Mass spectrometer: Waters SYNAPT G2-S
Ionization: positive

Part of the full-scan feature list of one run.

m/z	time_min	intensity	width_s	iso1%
570.2461	6.04	3.0e3	29	-
188.0701	6.04	2.4e3	21	-
229.1546	6.04	2.0e3	24	-
626.3630	6.04	1.8e3	21	-
514.2819	6.04	1.4e3	17	-
124.0246	6.04	1.2e3	58	-
779.1474	6.04	1.1e3	55	-
290.2070	6.04	8.6e2	25	-
309.1876	6.04	7.5e2	34	-
310.2187	6.04	7.2e2	34	-
115.0754	6.04	7.0e2	21	-
385.2723	6.12	7.7e3	21	30
592.2618	6.12	7.6e3	17	26
127.1232	6.12	5.8e3	21	-
664.2679	6.12	4.5e3	17	57
630.2143	6.12	3.4e3	12	-
244.1538	6.12	3.0e3	25	-
646.3323	6.12	2.6e3	29	-
132.1020	6.12	2.3e3	17	-
648.2931	6.12	2.1e3	21	-
135.0304	6.12	2.0e3	17	-
365.1559	6.12	1.9e3	25	-
261.1282	6.12	1.5e3	34	-
156.1021	6.12	1.5e3	25	-
341.2466	6.12	1.4e3	21	-
129.0551	6.12	1.4e3	21	-
626.3096	6.12	1.3e3	33	-
155.1179	6.12	1.2e3	29	-
203.1792	6.12	1.1e3	24	-
197.1303	6.12	8.0e2	42	-
648.3448	6.12	5.9e2	24	-
439.1933	6.12	5.6e2	24	-
619.1612	6.18	7.2e3	25	33
568.2627	6.18	6.7e3	17	-
106.0501	6.18	6.2e3	17	-
564.2662	6.18	6.2e3	17	26
441.2389	6.18	4.9e3	22	-
311.2362	6.18	2.5e3	29	-
465.2371	6.18	2.5e3	24	-
629.3063	6.18	1.1e3	17	-
681.2376	6.26	6.8e3	17	-
153.0411	6.26	5.7e3	17	-
287.2362	6.26	5.6e3	22	-
137.1255	6.26	5.2e3	13	-
677.2423	6.26	4.7e3	17	-
697.2117	6.26	4.3e3	25	38
363.2864	6.26	4.0e3	25	-
421.2705	6.26	3.9e3	17	-
317.0623	6.26	3.7e3	17	-
137.0772	6.26	3.3e3	17	-
335.0717	6.26	3.3e3	17	-
137.3173	6.26	3.1e3	21	-
544.2652	6.26	3.1e3	17	-
627.2883	6.26	1.8e3	17	-
137.2867	6.26	1.6e3	17	-
683.2525	6.26	1.0e3	17	-
705.1304	6.26	8.2e2	34	-
422.0995	6.32	7.6e3	17	-
563.2952	6.32	7.1e3	17	22
235.0135	6.32	5.5e3	24	-
356.0779	6.32	4.9e3	17	-
633.3539	6.32	4.4e3	13	-
498.2798	6.32	4.0e3	25	27
637.2697	6.32	3.8e3	17	-
575.1217	6.32	3.4e3	17	-
290.0585	6.32	2.9e3	17	-
504.2698	6.32	1.9e3	38	-
537.1664	6.32	1.9e3	33	-
219.0356	6.32	1.6e3	21	-
619.2841	6.32	1.2e3	29	-
635.1326	6.40	4.7e3	17	-
595.2837	6.40	3.8e3	21	-
651.0328	6.40	3.1e3	17	-
581.1303	6.40	3.0e3	17	-
327.1406	6.40	2.5e3	24	-
597.1025	6.40	2.4e3	17	-
328.1747	6.40	2.1e3	20	-
367.0551	6.40	2.0e3	24	-
636.0625	6.40	1.1e3	17	-
313.0510	6.46	4.2e3	33	-
290.1958	6.46	3.9e3	29	-
288.1795	6.46	3.6e3	26	-
308.2172	6.46	3.2e3	21	-
181.0099	6.46	5.9e2	21	-
388.3921	6.46	5.3e2	29	-
555.2486	6.52	2.7e3	26	-
721.5030	6.52	2.0e3	29	-
663.4519	6.52	2.0e3	21	49
467.1877	6.52	1.8e3	24	-
570.3200	6.52	1.7e3	38	-
194.1540	6.52	1.6e3	55	-
511.2129	6.52	1.5e3	17	-
557.3203	6.52	1.1e3	24	-
783.5696	6.52	5.8e2	29	-
522.5937	6.52	5.0e2	24	-
204.0332	6.61	7.0e3	17	-
264.0537	6.61	6.4e3	17	-
210.0502	6.61	6.2e3	17	-
226.0238	6.61	5.3e3	13	-
149.0598	6.61	4.7e3	17	-
185.0973	6.61	4.3e3	33	-
131.0496	6.61	3.5e3	17	-
423.1614	6.61	3.0e3	21	-
379.1352	6.61	2.8e3	17	-
335.1096	6.61	2.8e3	13	-
248.0773	6.61	2.3e3	17	-
398.1736	6.61	1.5e3	21	-
359.2390	6.61	1.3e3	21	-
458.3448	6.61	1.3e3	26	-
429.2374	6.61	1.2e3	55	-
285.3337	6.61	7.6e2	53	-
256.0959	6.67	6.2e3	17	-
595.3464	6.67	5.5e3	21	-
542.2481	6.67	5.2e3	13	-
282.0483	6.67	4.3e3	21	-
209.1322	6.67	4.0e3	21	-
266.0740	6.67	3.5e3	12	-
280.1181	6.67	2.7e3	17	-
210.1233	6.67	2.6e3	17	-
458.4706	6.67	2.2e3	70	-
126.0225	6.67	1.7e3	21	-
465.2869	6.67	1.4e3	21	-
525.3714	6.67	1.4e3	21	-
303.1697	6.67	9.3e2	22	-
104.1074	6.75	7.5e3	17	-
265.0341	6.75	7.0e3	17	-
130.0655	6.75	5.6e3	13	-
115.0545	6.75	5.5e3	13	-
117.0575	6.75	5.4e3	17	-
160.0757	6.75	5.4e3	13	-
404.1600	6.75	5.0e3	34	31
243.0434	6.75	4.8e3	13	-
249.0606	6.75	3.7e3	17	-
299.1380	6.75	2.5e3	26	-
145.0764	6.75	2.0e3	13	-
333.0658	6.75	2.0e3	24	-
158.0832	6.75	1.4e3	21	-
168.0805	6.75	1.4e3	17	-
306.3054	6.75	6.8e2	29	-
281.0079	6.81	7.3e3	21	-
799.2549	6.81	4.8e3	21	-
112.1126	6.81	2.9e3	21	-
136.0761	6.81	1.4e3	29	-
222.1700	6.81	1.3e3	26	-
585.2870	6.81	5.9e2	51	-
585.2653	6.89	2.4e3	41	-
467.1581	6.89	2.3e3	12	-
553.2908	6.89	2.2e3	29	-
221.0351	6.89	1.9e3	21	-
179.0675	6.89	1.7e3	26	-
183.0788	6.89	1.0e3	33	-
786.5942	6.89	6.7e2	38	-
134.1178	6.95	5.0e3	29	-
214.0920	6.95	4.5e3	12	-
112.8961	6.95	3.9e3	21	-
285.1655	6.95	3.7e3	16	-
164.0567	6.95	3.6e3	12	-
593.3309	6.95	3.2e3	21	45
165.0646	6.95	2.8e3	21	-
231.0734	6.95	2.2e3	26	-
200.1757	6.95	1.9e3	51	-
307.1160	6.95	1.7e3	12	-
416.2592	6.95	1.4e3	21	-
171.1493	6.95	1.2e3	24	-
102.0916	6.95	1.2e3	38	-
316.1847	6.95	7.8e2	24	-
514.3322	7.01	7.8e3	12	-
381.2502	7.01	4.9e3	16	-
558.2932	7.01	4.6e3	16	-
150.0775	7.01	4.4e3	17	-
520.3365	7.01	4.2e3	50	32
562.3220	7.01	4.1e3	21	-
760.2923	7.01	3.9e3	16	-
186.0763	7.01	3.9e3	12	-
144.0659	7.01	3.9e3	21	-
282.1183	7.01	3.7e3	21	-
606.2937	7.01	3.5e3	16	-
560.3084	7.01	3.2e3	16	-
126.0552	7.01	3.2e3	17	-
524.3695	7.01	2.9e3	50	-
759.2842	7.01	2.8e3	21	-
308.2174	7.01	2.7e3	21	-
568.3362	7.01	2.6e3	29	37
122.0717	7.01	2.6e3	21	-
168.0654	7.01	2.2e3	17	-
522.3535	7.01	2.2e3	53	-
252.1700	7.01	1.9e3	21	-
497.2307	7.01	1.9e3	26	-
239.1137	7.01	1.9e3	12	-
298.1869	7.01	1.8e3	12	-
546.3495	7.01	1.7e3	21	-
100.0762	7.01	1.7e3	21	-
190.1433	7.01	1.6e3	17	-
796.5231	7.01	1.5e3	29	-
129.1027	7.01	1.3e3	33	-
142.0863	7.01	1.3e3	41	-
204.1131	7.01	1.3e3	16	-
541.2572	7.01	1.0e3	29	-
204.0873	7.01	9.7e2	17	-
483.2197	7.01	9.0e2	75	-
439.1925	7.01	8.4e2	29	-
527.2461	7.01	7.7e2	38	-
272.1968	7.01	7.0e2	29	-
503.1046	7.01	6.6e2	41	-
806.4253	7.01	6.2e2	29	-
251.0085	7.10	7.0e3	13	-
318.0690	7.10	5.8e3	13	-
468.2798	7.10	4.7e3	17	-
495.2364	7.10	4.6e3	17	-
212.9784	7.10	4.4e3	13	-
303.0573	7.10	4.3e3	13	-
461.2530	7.10	3.7e3	25	-
178.1438	7.10	3.2e3	55	-
518.3202	7.10	2.8e3	12	-
544.3364	7.10	2.8e3	43	30
779.1498	7.10	2.1e3	24	-
154.0841	7.10	1.9e3	34	-
409.1823	7.10	1.8e3	55	-
265.1120	7.10	1.5e3	21	-
213.1232	7.10	1.4e3	29	-
217.1061	7.10	1.2e3	21	-
356.0690	7.10	1.1e3	38	-
547.3549	7.10	1.1e3	33	-
290.2063	7.10	1.1e3	21	-
591.3168	7.10	9.5e2	24	-
116.0709	7.10	8.1e2	24	-
395.1658	7.10	7.9e2	24	-
182.0810	7.10	6.3e2	26	-
297.1772	7.16	6.0e3	17	-
350.2176	7.16	2.1e3	12	-
373.2719	7.16	1.1e3	20	-
277.1035	7.16	9.1e2	24	-
299.1359	7.24	4.3e3	20	-
148.1337	7.24	2.7e3	13	-
235.1650	7.30	7.3e3	15	-
223.1075	7.30	4.9e3	20	15
176.0918	7.30	2.9e3	12	-
159.0655	7.30	2.7e3	20	-
114.0514	7.30	2.5e3	15	-
213.1572	7.30	2.1e3	15	-
241.1733	7.30	2.1e3	12	-
118.2999	7.30	1.2e3	12	-
190.0124	7.30	7.5e2	15	-
208.0424	7.38	1.7e3	20	-
182.0270	7.38	1.5e3	20	-
140.0168	7.38	1.3e3	20	-
307.0428	7.43	4.4e3	12	-
310.1269	7.43	4.1e3	12	-
171.0762	7.43	3.5e3	20	-
835.2372	7.43	2.0e3	20	-
761.2157	7.43	1.6e3	49	-
198.1597	7.43	1.5e3	15	-
176.8752	7.43	1.0e3	20	-
120.1020	7.43	8.1e2	36	-
160.9016	7.43	6.3e2	15	-
166.0333	7.43	5.8e2	42	-
832.2380	7.49	5.6e3	12	70
196.0823	7.49	5.1e3	15	-
238.0928	7.49	3.2e3	17	-
220.0824	7.49	2.3e3	12	-
168.0881	7.49	1.6e3	12	-
130.0503	7.49	1.2e3	15	-
282.0668	7.71	5.9e3	13	-
686.2085	7.71	8.5e2	36	-
133.0638	7.71	3.7e2	28	-
327.2005	7.77	5.5e2	25	-
415.9981	7.85	7.0e3	16	-
273.0171	7.85	7.0e3	16	-
664.0277	7.85	4.5e3	16	-
244.1108	7.85	4.5e3	16	-
648.0589	7.85	3.1e3	20	-
270.0090	7.85	2.9e3	17	-
303.2317	7.85	1.8e3	25	-
761.2953	7.85	8.5e2	17	-
108.9958	7.85	7.0e2	20	-
154.0502	7.85	5.8e2	20	-
608.3011	7.85	4.8e2	29	-
272.1963	7.91	2.0e3	24	-
361.3649	7.91	1.9e3	46	-
760.2072	7.91	1.8e3	37	-
342.2375	7.91	1.8e3	17	-
354.2374	7.91	1.2e3	12	-
222.1689	7.91	8.4e2	20	-
429.0855	7.91	8.0e2	44	-
157.0972	7.97	7.5e3	24	-
163.9687	7.97	7.1e3	46	-
444.1603	7.97	4.2e3	24	21
208.1691	7.97	4.1e3	34	-
178.1436	7.97	2.1e3	32	-
439.0995	7.97	2.0e3	20	-
109.0761	7.97	1.6e3	20	-
203.0524	8.05	7.7e3	29	-
348.9288	8.05	6.5e3	21	-
364.9030	8.05	5.6e3	29	-
233.0624	8.05	5.4e3	25	-
332.9555	8.05	4.1e3	33	-
495.9249	8.05	3.8e3	21	-
658.8934	8.05	2.5e3	13	-
489.9093	8.05	2.5e3	17	-
203.9313	8.05	2.4e3	21	-
310.9643	8.05	2.2e3	25	-
479.9513	8.05	2.1e3	17	-
350.9261	8.05	2.0e3	17	-
174.1122	8.05	2.0e3	38	-
366.9004	8.05	2.0e3	17	-
212.1024	8.05	2.0e3	17	-
642.9213	8.05	1.9e3	17	-
316.9807	8.05	1.2e3	32	-
334.3370	8.05	1.1e3	49	-
187.9576	8.05	1.1e3	32	-
409.1814	8.05	9.8e2	41	-
260.0736	8.05	7.0e2	20	-
306.3056	8.05	6.0e2	61	-
281.0485	8.11	4.0e3	22	-
169.9859	8.11	3.7e3	29	-
473.9345	8.11	3.4e3	41	-
451.9541	8.11	3.2e3	33	-
636.9039	8.11	2.6e3	17	-
598.9472	8.11	1.7e3	17	-
723.9652	8.11	1.5e3	17	-
458.4690	8.11	1.5e3	46	44
146.0434	8.11	7.9e2	17	-
453.9506	8.11	7.1e2	29	-
160.0967	8.19	6.0e3	17	-
833.0095	8.19	4.3e3	38	-
848.9823	8.19	3.9e3	25	-
435.9804	8.19	3.8e3	25	-
826.9977	8.19	3.6e3	24	-
201.1594	8.19	3.5e3	17	-
310.9739	8.19	2.7e3	25	-
265.1542	8.19	2.6e3	17	-
701.9826	8.19	2.4e3	29	-
326.9400	8.19	2.0e3	29	-
835.0077	8.19	2.0e3	29	-
294.9995	8.19	1.9e3	45	-
395.1678	8.19	1.2e3	17	-
819.0296	8.19	1.0e3	34	-
670.0367	8.19	9.6e2	29	-
815.0234	8.19	7.7e2	32	-
521.1761	8.25	4.8e3	21	-
134.1176	8.25	3.1e3	36	-
686.0092	8.25	3.0e3	50	27
247.0510	8.25	2.2e3	21	-
387.2694	8.25	1.5e3	17	-
796.0588	8.25	1.3e3	50	-
328.1381	8.25	1.2e3	29	-
829.0009	8.25	1.1e3	37	-
376.0497	8.33	7.2e3	16	-
301.1498	8.33	7.1e3	16	-
501.0635	8.33	6.8e3	17	-
664.0299	8.33	6.6e3	21	-
541.0155	8.33	4.2e3	16	-
273.0040	8.33	2.6e3	21	-
165.9749	8.33	2.0e3	21	-
129.1387	8.33	1.6e3	17	-
712.4170	8.33	1.1e3	17	-
255.1447	8.33	8.0e2	26	-
523.0449	8.39	7.6e3	24	-
148.0038	8.39	6.2e3	29	-
171.1490	8.39	5.2e3	21	-
308.2172	8.39	5.0e3	42	-
228.0976	8.39	4.5e3	12	-
188.1757	8.39	3.9e3	12	-
296.1125	8.39	3.6e3	21	-
233.1491	8.39	2.8e3	12	-
374.2296	8.39	1.8e3	29	-
349.1378	8.39	1.6e3	33	-
423.2330	8.46	7.8e3	16	-
188.0916	8.46	7.7e3	21	-
496.3372	8.46	7.7e3	38	-
246.1807	8.46	7.2e3	42	-
132.1021	8.46	7.1e3	21	-
482.1984	8.46	6.7e3	25	-
294.1532	8.46	5.7e3	16	-
282.1536	8.46	5.2e3	30	-
553.2344	8.46	5.1e3	25	-
344.0308	8.46	4.6e3	16	-
212.1280	8.46	4.4e3	16	-
243.0946	8.46	3.9e3	30	-
240.2317	8.46	3.7e3	42	-
421.1826	8.46	3.6e3	26	-
158.0814	8.46	3.0e3	42	-
503.3164	8.46	2.9e3	42	-
505.7742	8.46	2.7e3	38	91
444.2435	8.46	2.5e3	21	-
452.1892	8.46	2.4e3	16	-
524.3683	8.46	2.3e3	26	-
469.0454	8.46	2.2e3	38	-
522.3526	8.46	1.9e3	21	-
428.2838	8.46	1.8e3	17	-
371.1309	8.54	6.3e3	16	-
797.4145	8.54	5.8e3	17	67
292.1165	8.54	4.4e3	30	-
835.3729	8.54	4.3e3	22	-
511.2841	8.54	3.1e3	21	-
520.3371	8.54	2.7e3	55	-
568.3368	8.54	2.0e3	33	-
126.0549	8.54	2.0e3	33	-
797.0525	8.54	1.9e3	33	-
222.0427	8.60	7.3e3	17	-
